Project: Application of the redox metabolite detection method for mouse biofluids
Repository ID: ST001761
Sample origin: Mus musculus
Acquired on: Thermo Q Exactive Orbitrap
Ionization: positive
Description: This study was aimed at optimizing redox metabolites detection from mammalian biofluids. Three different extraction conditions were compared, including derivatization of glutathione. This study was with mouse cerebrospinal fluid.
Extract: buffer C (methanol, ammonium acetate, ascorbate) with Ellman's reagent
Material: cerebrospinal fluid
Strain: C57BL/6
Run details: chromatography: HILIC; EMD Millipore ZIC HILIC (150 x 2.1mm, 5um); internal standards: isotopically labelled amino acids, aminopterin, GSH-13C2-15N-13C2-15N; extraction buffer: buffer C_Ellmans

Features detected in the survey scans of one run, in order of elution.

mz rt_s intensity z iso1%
112.087 7 3.5e4 - -
284.206 7 3.3e4 - -
74.114 8 1.1e5 - -
74.104 8 5.0e4 - -
244.190 8 2.1e4 - -
159.157 10 3.4e4 - -
142.086 11 2.3e4 - -
212.024 13 2.6e4 - -
167.986 15 2.4e4 - -
139.075 16 2.9e4 - -
154.097 16 2.9e4 - -
175.112 16 2.4e4 - -
574.494 18 3.0e4 - -
236.113 18 2.9e4 - -
210.181 18 2.2e4 - -
287.221 19 3.6e4 - -
127.075 19 2.6e4 - -
74.080 22 9.5e4 - -
226.097 22 3.3e4 - -
872.767 22 2.9e4 - -
464.144 22 2.3e4 - -
535.264 22 2.2e4 - -
152.082 24 3.0e4 - -
769.708 24 2.6e4 - -
278.269 24 2.3e4 - -
203.143 25 3.0e4 - -
759.220 25 2.2e4 - -
370.431 27 3.0e4 - -
112.076 27 2.4e4 - -
898.781 27 2.4e4 - -
172.141 28 2.2e4 - -
193.122 30 3.1e4 - -
308.279 30 3.1e4 - -
496.420 30 2.8e4 - -
853.800 30 2.8e4 - -
183.138 30 2.7e4 - -
158.190 30 2.6e4 - -
405.299 30 2.1e4 - -
314.146 30 2.0e4 - -
154.086 31 2.1e4 - -
169.086 31 2.0e4 - -
173.119 33 3.0e4 - -
244.190 33 2.5e4 - -
369.351 33 2.4e4 - -
291.252 34 2.9e4 - -
74.103 34 2.3e4 - -
168.946 36 3.1e4 - -
196.126 36 2.7e4 - -
185.117 36 2.3e4 - -
428.336 36 2.2e4 - -
74.094 37 1.1e5 - -
127.112 37 2.6e4 - -
332.999 37 2.4e4 - -
422.337 37 2.4e4 - -
120.044 37 2.2e4 - -
284.206 37 2.0e4 - -
685.615 40 3.1e4 - -
362.210 40 2.5e4 - -
658.508 40 2.5e4 - -
142.086 40 2.4e4 - -
364.136 42 3.3e4 - -
806.721 42 3.3e4 - -
128.143 42 2.6e4 - -
417.039 42 2.5e4 - -
686.199 42 2.2e4 - -
337.143 42 2.2e4 - -
665.465 42 2.1e4 - -
472.363 42 2.1e4 - -
251.070 42 1.8e4 - -
74.102 43 2.6e4 - -
872.767 43 2.3e4 - -
137.082 43 2.1e4 - -
122.060 45 3.2e4 - -
91.054 45 2.4e4 - -
860.767 45 2.2e4 - -
274.910 45 2.2e4 - -
116.016 45 2.0e4 - -
574.494 46 2.4e4 - -
539.163 46 2.1e4 - -
183.138 48 2.3e4 - -
464.144 49 2.2e4 - -
193.159 49 2.2e4 - -
160.120 51 2.9e4 - -
444.404 51 2.8e4 - -
459.415 51 2.2e4 - -
445.119 52 2.6e4 - -
115.075 52 2.6e4 - -
322.909 52 2.3e4 - -
141.066 52 2.2e4 - -
847.755 52 2.1e4 - -
293.195 52 2.1e4 - -
150.128 52 1.9e4 - -
285.200 54 2.2e4 - -
780.705 55 3.8e4 - -
226.097 55 3.2e4 - -
839.785 55 3.1e4 - -
738.659 55 2.9e4 - -
629.553 55 2.8e4 - -
112.087 55 2.5e4 - -
198.001 55 2.5e4 - -
